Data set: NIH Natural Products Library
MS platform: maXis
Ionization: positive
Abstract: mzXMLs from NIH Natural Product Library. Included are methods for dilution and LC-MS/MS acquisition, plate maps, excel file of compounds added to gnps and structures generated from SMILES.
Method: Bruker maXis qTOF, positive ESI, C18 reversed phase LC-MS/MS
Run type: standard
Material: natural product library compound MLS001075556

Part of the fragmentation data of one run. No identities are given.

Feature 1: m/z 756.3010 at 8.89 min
• 179.076	253
• 215.022	244
• 246.150	502
• 257.141	249
• 274.141	311
• 320.138	296
• 387.208	258
• 395.674	263
• 423.179	353
• 423.204	292
• 472.272	516
• 514.285	249
• 534.288	244
• 535.320	392
• 543.028	244
• 584.377	411
• 584.407	335
• 587.427	268
• 644.406	483
• 647.442	999
• 648.433	435
• 695.308	368
• 696.500	282
• 697.349	239
• 711.375	736
• 712.380	965
• 714.391	377
• 753.489	282

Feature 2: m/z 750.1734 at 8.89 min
• 158.960	54
• 173.136	50
• 229.151	53
• 234.228	53
• 302.274	51
• 319.047	49
• 320.145	55
• 487.180	99
• 492.441	60
• 505.193	92
• 594.845	50
• 631.431	56
• 632.411	57
• 653.322	69
• 685.423	53
• 693.343	174
• 694.347	87
• 695.355	75
• 696.361	61
• 697.372	54
• 709.375	999
• 710.383	515
• 711.379	358
• 712.379	84
• 713.408	52
• 747.307	49
• 747.515	68
• 747.573	85

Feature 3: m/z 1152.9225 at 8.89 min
• 135.910	147
• 145.962	188
• 226.956	291
• 243.937	209
• 265.967	161
• 274.117	140
• 283.069	157
• 286.010	202
• 300.062	168
• 309.976	133
• 358.072	178
• 359.023	147
• 361.080	171
• 362.922	140
• 373.099	229
• 399.174	137
• 401.986	198
• 413.876	140
• 439.158	137
• 459.903	144
• 469.917	240
• 470.234	188
• 477.809	144
• 561.158	147
• 575.654	185
• 831.841	151
• 1150.290	140
• 1151.277	999

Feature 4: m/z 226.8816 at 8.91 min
• 131.077	298
• 155.072	255
• 166.063	138
• 170.086	542
• 180.074	500
• 182.085	393
• 183.093	383
• 185.108	489
• 197.107	999
• 199.128	425
• 209.113	276
• 209.174	255
• 210.113	584
• 212.132	298
• 225.153	383

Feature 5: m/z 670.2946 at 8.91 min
• 99.916	120
• 100.081	137
• 118.047	120
• 118.131	134
• 158.959	120
• 173.011	137
• 197.975	126
• 220.908	165
• 226.948	137
• 249.744	123
• 283.191	145
• 283.264	310
• 285.274	123
• 311.296	296
• 334.124	335
• 365.253	139
• 428.239	145
• 446.253	324
• 558.377	999
• 558.485	145
• 559.381	689
• 596.894	148
• 597.422	184
• 631.381	131
• 667.696	120
• 668.101	151
• 668.424	248
• 668.621	201

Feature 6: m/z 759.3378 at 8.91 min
• 159.085	122
• 193.047	92
• 214.128	96
• 221.101	120
• 229.127	94
• 243.819	126
• 293.069	94
• 302.105	129
• 302.141	144
• 303.130	105
• 343.005	109
• 354.887	105
• 372.216	120
• 403.277	103
• 423.198	99
• 436.704	114
• 532.283	114
• 535.323	122
• 557.360	116
• 635.823	105
• 645.436	122
• 647.448	103
• 648.463	204
• 739.776	114
• 756.530	489
• 757.023	161
• 757.381	107
• 757.538	999

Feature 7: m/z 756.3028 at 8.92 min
• 157.101	500
• 158.964	479
• 173.076	479
• 216.093	530
• 219.214	673
• 255.113	510
• 261.182	500
• 274.147	775
• 276.853	540
• 320.150	948
• 329.972	520
• 360.149	867
• 402.154	510
• 420.160	591
• 472.276	510
• 532.283	693
• 534.285	479
• 584.393	530
• 647.445	815
• 685.429	693
• 689.458	571
• 696.431	530
• 696.521	765
• 711.384	999
• 712.380	887
• 713.377	867
• 753.475	653
• 754.560	479

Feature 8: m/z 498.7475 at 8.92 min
• 141.915	94
• 156.946	354
• 158.965	999
• 170.122	375
• 172.114	468
• 174.107	291
• 177.973	250
• 184.889	448
• 204.076	375
• 226.950	853
• 227.957	677
• 244.130	177
• 268.101	427
• 320.860	468
• 329.303	427
• 332.351	333
• 357.155	270
• 371.180	552
• 427.186	239
• 433.391	323
• 455.251	312
• 495.286	343
• 495.472	73
• 495.565	104
• 496.385	291
• 496.558	323

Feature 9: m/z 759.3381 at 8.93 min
• 176.960	434
• 192.144	434
• 213.069	460
• 217.036	495
• 225.108	434
• 226.948	999
• 233.912	460
• 256.130	469
• 265.963	426
• 302.136	599
• 310.959	443
• 320.165	417
• 355.086	521
• 380.732	495
• 402.159	521
• 472.266	556
• 535.307	634
• 556.215	417
• 646.431	565
• 647.440	599
• 648.459	469
• 652.418	426
• 695.434	426
• 696.532	443
• 735.792	591
• 756.540	843
• 757.020	426
• 757.545	547

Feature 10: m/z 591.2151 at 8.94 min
• 130.158	456
• 148.006	344
• 155.069	362
• 158.962	310
• 191.028	344
• 197.975	362
• 216.925	534
• 221.083	310
• 222.123	388
• 226.951	379
• 252.877	465
• 252.975	405
• 268.727	319
• 270.983	379
• 282.294	379
• 309.334	379
• 333.139	336
• 371.158	327
• 387.158	319
• 435.283	439
• 559.360	362
• 570.054	388
• 587.427	456
• 587.491	370
• 587.704	465
• 589.224	448
• 589.438	999
• 589.554	370

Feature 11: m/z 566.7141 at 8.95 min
• 109.068	348
• 127.142	265
• 158.966	524
• 159.010	248
• 162.936	210
• 181.048	640
• 197.858	226
• 226.954	999
• 228.944	204
• 252.880	326
• 262.213	248
• 294.942	199
• 295.017	182
• 310.317	182
• 312.315	171
• 333.139	210
• 371.165	237
• 429.273	171
• 483.246	331
• 501.351	243
• 532.360	265
• 538.392	204
• 562.363	281
• 563.372	441
• 564.384	441
• 564.451	243
• 564.599	232
• 565.051	298

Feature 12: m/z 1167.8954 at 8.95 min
• 103.912	333
• 158.959	351
• 159.970	351
• 226.951	999
• 237.085	450
• 265.969	486
• 299.723	387
• 369.893	450
• 387.107	414
• 406.981	441
• 430.913	504
• 457.207	378
• 488.207	414
• 498.911	378
• 499.249	351
• 513.514	441
• 524.951	405
• 567.012	360
• 609.808	360
• 657.990	387
• 692.802	342
• 705.014	387
• 741.521	351
• 760.594	378
• 760.803	495
• 943.101	522
• 1094.771	405
• 1100.382	351

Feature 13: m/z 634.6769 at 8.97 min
• 129.983	138
• 158.965	329
• 175.024	172
• 176.079	145
• 184.891	180
• 223.248	149
• 226.952	999
• 226.996	165
• 237.076	134
• 243.937	188
• 282.280	142
• 283.266	195
• 315.959	145
• 332.286	138
• 365.151	165
• 372.151	138
• 389.256	165
• 437.278	180
• 438.690	142
• 527.567	168
• 543.354	153
• 543.516	153
• 545.390	188
• 564.356	161
• 564.469	134
• 575.474	176
• 631.461	184
• 632.466	149

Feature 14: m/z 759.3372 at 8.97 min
• 125.097	251
• 158.960	531
• 175.140	325
• 202.929	251
• 216.921	348
• 226.948	605
• 227.206	274
• 254.999	268
• 289.221	246
• 294.935	268
• 339.178	246
• 362.933	417
• 390.242	286
• 408.908	308
• 423.254	314
• 432.261	280
• 495.100	291
• 509.323	251
• 528.871	274
• 535.351	291
• 647.431	257
• 648.452	388
• 750.381	251
• 755.925	348
• 756.466	291
• 756.529	999
• 757.490	325
• 757.544	588

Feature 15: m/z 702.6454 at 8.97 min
• 122.117	150
• 123.947	170
• 158.963	130
• 191.028	122
• 226.950	999
• 236.124	116
• 242.916	215
• 309.277	147
• 321.877	122
• 322.159	130
• 327.219	113
• 361.289	147
• 363.923	150
• 368.180	141
• 418.152	127
• 430.905	139
• 437.274	147
• 517.327	141
• 524.231	110
• 564.011	139
• 570.695	110
• 579.601	119
• 585.443	127
• 646.289	161
• 669.470	116
• 669.964	130
• 700.587	110
• 700.851	136

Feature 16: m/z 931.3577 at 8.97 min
• 129.992	393
• 158.961	543
• 216.933	331
• 226.950	999
• 231.106	287
• 242.097	325
• 249.120	281
• 259.095	693
• 265.962	450
• 277.102	312
• 285.157	312
• 287.089	425
• 288.173	287
• 291.911	300
• 305.102	318
• 312.293	281
• 323.108	294
• 324.100	294
• 449.157	294
• 584.394	368
• 672.831	337
• 743.446	300
• 869.605	331
• 871.620	506
• 915.695	318
• 929.250	799
• 929.616	468
• 929.638	400

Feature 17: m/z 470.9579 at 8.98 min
• 106.119	89
• 115.965	92
• 116.054	348
• 117.055	125
• 117.898	118
• 128.141	92
• 129.988	138
• 154.965	102
• 172.115	999
• 173.115	100
• 197.975	107
• 210.076	89
• 218.069	92
• 239.054	92
• 246.909	95
• 248.792	102
• 265.072	95
• 286.035	95
• 288.054	95
• 299.041	138
• 340.202	115
• 361.176	110
• 385.292	112
• 389.303	107
• 438.794	120
• 468.136	97
• 469.325	102
• 469.382	112

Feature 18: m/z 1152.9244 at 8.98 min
• 106.951	108
• 107.968	120
• 158.959	140
• 226.954	299
• 227.017	145
• 239.090	105
• 325.979	105
• 357.073	125
• 362.925	115
• 391.903	110
• 430.079	103
• 430.908	113
• 434.195	120
• 437.178	110
• 447.902	127
• 457.219	118
• 465.216	113
• 469.920	103
• 581.318	108
• 642.147	108
• 695.119	118
• 796.814	120
• 805.766	110
• 859.782	103
• 871.663	108
• 957.067	110
• 1113.764	105
• 1151.280	999

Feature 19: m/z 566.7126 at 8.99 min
• 154.965	280
• 158.963	999
• 173.110	272
• 184.886	230
• 216.924	210
• 217.091	259
• 219.942	175
• 226.950	964
• 227.957	265
• 228.955	210
• 250.128	230
• 289.150	272
• 297.106	321
• 306.180	286
• 333.067	251
• 371.234	314
• 461.528	251
• 467.253	259
• 472.573	210
• 490.337	175
• 519.370	175
• 560.499	196
• 561.230	259
• 563.373	943
• 564.376	608
• 564.507	182
• 564.599	189
• 564.852	175

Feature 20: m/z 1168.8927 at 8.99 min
• 107.968	485
• 160.963	373
• 188.000	444
• 218.922	434
• 219.863	454
• 226.951	908
• 239.100	363
• 243.950	636
• 278.980	363
• 362.925	807
• 410.894	454
• 417.321	414
• 437.190	373
• 448.912	384
• 475.949	545
• 488.860	686
• 539.080	444
• 556.844	444
• 556.893	505
• 583.863	474
• 611.499	434
• 614.150	474
• 626.841	444
• 629.096	444
• 687.562	444
• 728.790	474
• 984.053	384
• 1167.244	999

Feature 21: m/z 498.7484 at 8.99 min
• 106.090	316
• 116.055	316
• 127.026	205
• 141.958	324
• 154.126	341
• 158.090	213
• 158.963	999
• 159.829	299
• 162.014	521
• 171.837	376
• 172.119	444
• 183.002	333
• 226.952	563
• 227.029	213
• 234.146	341
• 259.096	248
• 269.142	393
• 309.123	273
• 349.117	307
• 361.157	401
• 364.440	341
• 368.979	111
• 433.180	376
• 455.344	384
• 461.241	256
• 468.782	145
• 495.392	341
• 496.407	307

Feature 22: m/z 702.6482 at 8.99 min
• 122.097	126
• 129.988	163
• 150.108	117
• 158.965	292
• 226.949	999
• 293.188	135
• 299.065	129
• 312.294	126
• 333.961	212
• 349.248	120
• 362.921	135
• 373.915	135
• 460.301	132
• 485.085	132
• 548.446	126
• 592.848	123
• 666.866	123
• 669.461	154
• 669.970	129
• 670.469	344
• 670.964	132
• 672.439	120
• 673.497	117
• 698.965	132
• 699.139	120
• 699.480	200
• 699.542	157
• 699.609	157

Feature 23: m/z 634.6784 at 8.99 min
• 132.993	288
• 133.982	315
• 154.203	322
• 156.949	282
• 158.964	697
• 185.032	355
• 224.935	255
• 226.951	999
• 227.008	268
• 227.966	362
• 265.971	268
• 270.970	349
• 310.320	288
• 311.290	449
• 312.297	295
• 339.351	268
• 362.937	255
• 371.157	268
• 374.312	262
• 399.202	248
• 433.279	349
• 474.305	282
• 548.152	308
• 559.176	275
• 588.379	262
• 598.410	308
• 598.897	262
• 632.395	349

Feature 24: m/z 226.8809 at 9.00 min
• 98.959	309
• 116.966	363
• 136.919	400
• 137.841	409
• 155.064	381
• 159.085	291
• 165.071	409
• 167.073	490
• 169.070	318
• 170.083	645
• 180.066	409
• 183.091	363
• 184.096	427
• 184.104	354
• 185.104	336
• 185.111	463
• 194.082	336
• 195.110	390
• 196.098	291
• 196.120	372
• 198.107	726
• 198.126	400
• 204.022	291
• 208.116	699
• 209.106	999
• 210.125	300
• 224.133	454
• 225.135	381

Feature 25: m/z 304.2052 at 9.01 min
• 95.994	252
• 154.097	269
• 173.110	408
• 192.168	226
• 212.236	999
• 213.238	365
• 252.042	313
• 259.131	261
• 263.035	313
• 290.163	339
• 302.686	330

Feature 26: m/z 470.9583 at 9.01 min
• 116.051	546
• 117.054	118
• 128.138	138
• 129.983	96
• 157.180	127
• 171.006	93
• 171.089	158
• 171.126	90
• 172.116	999
• 172.145	98
• 173.115	197
• 174.122	93
• 182.943	96
• 197.972	158
• 200.859	107
• 217.109	127
• 220.078	124
• 235.033	107
• 239.054	84
• 289.800	115
• 295.021	110
• 393.133	87
• 406.404	115
• 412.849	93
• 454.343	113
• 468.317	129
• 469.303	93
• 469.370	121

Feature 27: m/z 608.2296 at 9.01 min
• 107.074	626
• 129.984	506
• 158.963	493
• 226.918	578
• 226.955	987
• 237.111	530
• 243.934	493
• 251.130	614
• 275.120	578
• 289.905	602
• 293.706	578
• 299.022	590
• 300.022	493
• 301.018	891
• 311.127	493
• 316.058	518
• 317.058	819
• 335.066	794
• 383.162	590
• 448.313	553
• 464.367	566
• 518.432	602
• 539.316	493
• 566.270	999
• 604.800	698
• 605.395	722
• 605.424	770
• 605.853	662

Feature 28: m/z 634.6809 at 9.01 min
• 129.983	101
• 135.005	142
• 158.963	819
• 159.971	243
• 184.886	123
• 188.107	106
• 226.952	999
• 227.263	109
• 232.013	98
• 243.939	104
• 249.062	131
• 282.946	120
• 297.165	123
• 309.270	145
• 355.299	106
• 371.165	123
• 371.433	115
• 451.915	115
• 472.824	147
• 483.806	109
• 504.224	128
• 531.363	126
• 533.076	112
• 569.322	101
• 610.456	109
• 618.082	158
• 632.440	112
• 632.905	117

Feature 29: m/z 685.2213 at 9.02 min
• 161.011	479
• 218.072	698
• 225.047	657
• 226.953	862
• 281.762	588
• 335.220	575
• 341.015	561
• 343.118	616
• 355.068	999
• 359.023	616
• 361.021	739
• 389.174	520
• 392.703	616
• 408.139	643
• 413.088	588
• 418.978	520
• 467.236	766
• 485.089	534
• 503.335	643
• 510.388	534
• 526.822	602
• 573.241	643
• 576.873	575
• 581.980	588
• 615.478	479
• 640.443	684
• 642.434	739
• 655.434	534

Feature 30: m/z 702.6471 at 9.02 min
• 122.089	105
• 158.964	769
• 216.918	125
• 226.952	999
• 227.953	177
• 285.241	133
• 301.210	105
• 329.246	138
• 353.916	127
• 362.925	221
• 363.927	119
• 422.874	122
• 430.914	102
• 449.211	166
• 463.304	97
• 492.292	136
• 624.477	133
• 651.587	163
• 662.336	119
• 669.963	219
• 669.971	97
• 670.495	125
• 673.477	113
• 699.465	130
• 699.691	136
• 700.429	111
• 700.487	138
• 700.613	125
